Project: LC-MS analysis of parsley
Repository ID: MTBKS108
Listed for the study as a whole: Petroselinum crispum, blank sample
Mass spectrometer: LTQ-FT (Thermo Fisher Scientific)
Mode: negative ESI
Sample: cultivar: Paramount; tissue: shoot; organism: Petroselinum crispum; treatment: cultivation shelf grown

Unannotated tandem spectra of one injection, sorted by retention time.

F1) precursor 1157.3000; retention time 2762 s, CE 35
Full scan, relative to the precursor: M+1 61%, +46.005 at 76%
{"peaks": {"1138.4938": 100,"1127.8749": 42,"1113.1718": 93,"1023.7405": 52,"992.6003": 20,"861.4032": 62,"772.2054": 64,"687.1024": 50,"563.1567": 23,"369.0907": 33}}

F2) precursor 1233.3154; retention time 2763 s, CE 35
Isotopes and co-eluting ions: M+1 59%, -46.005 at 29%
{"peaks": {"1215.9871": 58,"1213.3246": 21,"1189.3013": 50,"1153.7249": 21,"1071.3326": 13,"990.3162": 50,"934.0055": 100,"757.4528": 15,"697.5962": 18,"640.3389": 67}}

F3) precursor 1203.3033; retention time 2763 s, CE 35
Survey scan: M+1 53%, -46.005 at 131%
{"peaks": {"1183.5713": 100,"1182.1223": 50,"1129.4785": 48,"1044.4672": 82,"902.3003": 23,"841.6204": 33,"805.3112": 56,"677.2658": 42,"614.4329": 25,"609.5063": 64,"563.2550": 52,"487.3291": 49}}

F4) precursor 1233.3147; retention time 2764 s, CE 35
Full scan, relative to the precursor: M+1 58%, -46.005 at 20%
{"peaks": {"1213.0566": 23,"1212.2766": 19,"938.2889": 100,"931.2699": 41,"617.2596": 23}}

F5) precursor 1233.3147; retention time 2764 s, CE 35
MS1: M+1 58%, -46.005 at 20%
{"peaks": {"1216.2394": 100,"1215.5331": 70,"1213.6525": 21,"1203.8488": 41,"1202.2827": 68,"1190.0635": 40,"1183.4657": 47,"1095.2800": 54,"1040.0527": 14,"825.1341": 14,"709.1379": 31,"427.3452": 52}}

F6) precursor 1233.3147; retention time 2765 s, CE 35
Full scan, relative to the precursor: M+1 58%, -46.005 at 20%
{"peaks": {"1159.4594": 100,"1120.3738": 30,"1101.7324": 7,"1073.8715": 22,"1056.8566": 55,"911.7274": 12,"901.3448": 26,"891.2960": 55,"865.2606": 15,"844.7957": 45,"715.6221": 19,"679.3129": 53,"639.0216": 12,"478.3100": 20}}

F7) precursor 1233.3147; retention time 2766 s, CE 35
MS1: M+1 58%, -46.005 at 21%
{"peaks": {"1217.8931": 12,"1217.2072": 18,"1215.6382": 100,"1103.7423": 57,"962.1963": 26,"934.4716": 40,"927.0751": 9,"829.2032": 58,"639.7550": 19}}

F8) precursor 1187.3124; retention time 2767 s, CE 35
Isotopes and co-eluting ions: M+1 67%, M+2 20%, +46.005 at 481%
{"peaks": {"1066.6697": 22,"1048.4414": 37,"982.1652": 10,"973.4949": 8,"893.6414": 27,"880.6146": 25,"593.3371": 98,"505.5345": 100}}

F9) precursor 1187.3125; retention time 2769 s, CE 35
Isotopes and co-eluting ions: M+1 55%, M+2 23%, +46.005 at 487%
{"peaks": {"1142.7068": 100,"1026.9514": 50,"866.5312": 22,"696.4764": 72,"635.3192": 56,"623.6255": 89,"593.4385": 75}}

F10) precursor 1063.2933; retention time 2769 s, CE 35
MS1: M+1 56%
{"peaks": {"1045.4377": 33,"1033.3536": 89,"1027.3555": 53,"1019.7476": 12,"993.5898": 20,"943.4364": 21,"886.8501": 100,"669.2964": 14,"642.7155": 31,"505.4245": 23,"447.4925": 31,"431.0184": 47}}

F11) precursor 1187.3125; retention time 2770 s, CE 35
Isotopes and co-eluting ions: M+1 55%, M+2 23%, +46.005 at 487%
{"peaks": {"1169.7249": 4,"1098.5919": 6,"1071.2281": 15,"1064.4575": 4,"819.5986": 3,"677.2114": 4,"595.3315": 4,"594.5471": 5,"593.3296": 100}}

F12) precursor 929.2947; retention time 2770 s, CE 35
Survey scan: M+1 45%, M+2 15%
{"peaks": {"911.2562": 4,"910.5544": 5,"885.5454": 27,"884.4883": 59,"807.3775": 3,"631.5880": 4,"595.3880": 4,"594.3366": 10,"593.2162": 100}}

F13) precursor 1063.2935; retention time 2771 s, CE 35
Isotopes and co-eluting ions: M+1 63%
{"peaks": {"1019.4761": 100,"961.5819": 10,"923.4349": 86,"901.6288": 66,"897.1777": 59,"886.1450": 33,"734.1786": 31,"613.7738": 32,"572.2992": 20,"548.4478": 32,"493.4193": 56,"445.4362": 31,"428.4274": 67,"377.3529": 63}}

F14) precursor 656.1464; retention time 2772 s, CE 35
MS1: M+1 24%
{"peaks": {"612.3714": 5,"593.3170": 100,"553.9495": 4,"491.3415": 5}}

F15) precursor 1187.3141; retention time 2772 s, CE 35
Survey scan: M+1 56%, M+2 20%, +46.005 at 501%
{"peaks": {"1169.4055": 18,"1144.1912": 10,"1127.9290": 13,"1058.6250": 6,"991.1134": 14,"913.5143": 15,"893.9637": 28,"813.4253": 7,"790.9458": 7,"750.4453": 12,"718.5599": 5,"593.2230": 100,"563.3597": 4,"515.1859": 36}}

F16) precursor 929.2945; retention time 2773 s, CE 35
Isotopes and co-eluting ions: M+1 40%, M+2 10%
{"peaks": {"911.6498": 3,"906.3306": 4,"893.3229": 3,"885.4127": 37,"884.5155": 70,"883.8658": 8,"857.4899": 4,"807.4196": 5,"767.3839": 4,"753.4836": 3,"594.2985": 8,"593.2757": 100}}

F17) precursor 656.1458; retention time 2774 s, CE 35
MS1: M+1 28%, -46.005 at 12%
{"peaks": {"638.3621": 43,"636.9851": 27,"612.4492": 20,"593.3713": 100,"582.3516": 10,"581.3452": 26,"563.2852": 10,"554.5645": 8,"494.6677": 11,"493.3676": 17,"489.1357": 8,"482.5009": 9,"479.3914": 11,"457.0187": 19}}

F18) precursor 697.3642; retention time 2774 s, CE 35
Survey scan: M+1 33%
{"peaks": {"679.4385": 100,"678.5168": 24,"667.5097": 22,"666.3281": 6,"653.4683": 3,"637.4243": 16,"635.5272": 3,"617.4760": 7,"521.4310": 59,"520.2181": 7,"503.5467": 5,"359.4132": 29}}

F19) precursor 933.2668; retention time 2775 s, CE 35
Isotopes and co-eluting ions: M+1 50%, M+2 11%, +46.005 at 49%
{"peaks": {"915.5567": 5,"889.3627": 5,"888.4860": 100,"757.5287": 4,"563.2337": 31}}

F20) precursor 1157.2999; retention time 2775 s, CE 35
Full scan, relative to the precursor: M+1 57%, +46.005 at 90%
{"peaks": {"1139.1100": 7,"1128.7356": 4,"1114.5812": 12,"1113.5776": 27,"1081.3203": 4,"1071.3184": 5,"982.7800": 6,"953.2312": 5,"941.3002": 3,"594.2875": 3,"593.3815": 38,"564.1923": 10,"563.2998": 100,"410.3286": 8}}

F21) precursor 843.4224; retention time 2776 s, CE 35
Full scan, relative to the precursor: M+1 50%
{"peaks": {"825.5101": 100,"824.5226": 18,"813.5132": 9,"807.4592": 10,"799.0208": 3,"783.4695": 4,"781.6226": 8,"763.4534": 7,"667.5323": 41,"665.5790": 26,"664.8004": 8,"663.6358": 4,"505.5529": 19,"504.9339": 6}}

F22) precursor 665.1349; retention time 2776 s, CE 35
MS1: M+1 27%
{"peaks": {"647.3966": 61,"646.4066": 38,"629.4744": 24,"621.4282": 12,"605.3984": 7,"604.3484": 7,"603.3163": 15,"602.3987": 11,"503.3708": 12,"489.4196": 100,"488.3505": 40,"475.6708": 9,"358.3629": 7,"299.2084": 14}}

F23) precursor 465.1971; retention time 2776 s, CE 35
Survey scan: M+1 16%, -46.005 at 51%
{"peaks": {"451.4445": 6,"447.3951": 100,"446.6905": 31,"423.3351": 11,"419.2163": 43,"405.3494": 10,"375.2174": 7,"346.2438": 11,"332.9395": 11,"327.1598": 33,"303.2259": 36,"301.2692": 8,"283.0551": 10,"175.0323": 9}}

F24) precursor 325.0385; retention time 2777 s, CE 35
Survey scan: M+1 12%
{"peaks": {"245.0685": 100}}

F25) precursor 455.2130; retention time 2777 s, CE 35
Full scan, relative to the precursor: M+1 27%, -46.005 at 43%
{"peaks": {"427.4124": 36,"419.2271": 81,"413.3539": 100,"410.8394": 63,"397.3747": 56,"395.2210": 58,"350.9790": 75,"323.0229": 29,"286.9794": 29,"275.1788": 39,"250.7489": 40,"237.1143": 32,"215.1156": 44,"173.1110": 74}}

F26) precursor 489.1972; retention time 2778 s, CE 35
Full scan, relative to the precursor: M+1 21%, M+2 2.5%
{"peaks": {"471.3167": 31,"470.3607": 10,"453.1772": 3,"445.3617": 7,"443.3402": 100,"429.2577": 35,"427.0481": 8,"371.3661": 9,"285.2061": 4,"235.1545": 3,"192.9328": 9,"174.9595": 16,"172.9071": 7,"156.9811": 3}}

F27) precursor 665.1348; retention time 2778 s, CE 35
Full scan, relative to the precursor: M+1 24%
{"peaks": {"647.3746": 100,"646.4083": 30,"629.5740": 8,"628.8176": 6,"623.3764": 7,"621.4304": 9,"603.4855": 12,"577.0730": 11,"533.7220": 7,"503.4362": 27,"489.5331": 99,"488.7614": 18,"439.2159": 7,"284.2069": 9}}

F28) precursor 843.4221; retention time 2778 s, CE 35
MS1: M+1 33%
{"peaks": {"825.3862": 100,"813.6718": 6,"812.9196": 3,"807.5156": 5,"783.0228": 3,"781.5526": 8,"707.4787": 4,"667.5544": 32,"666.7615": 5,"665.5384": 21,"664.7637": 3,"505.5541": 17,"504.7510": 3,"343.3191": 4}}

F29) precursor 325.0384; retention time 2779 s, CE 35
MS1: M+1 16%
{"peaks": {"245.1287": 100}}

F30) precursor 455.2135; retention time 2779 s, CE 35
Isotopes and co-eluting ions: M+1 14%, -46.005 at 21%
{"peaks": {"437.2483": 37,"435.1877": 23,"428.3297": 43,"413.4505": 33,"411.2685": 52,"408.8963": 72,"387.3317": 56,"317.3313": 89,"268.9427": 30,"257.0472": 83,"233.1739": 24,"215.1384": 100,"161.9076": 34,"132.9612": 26}}
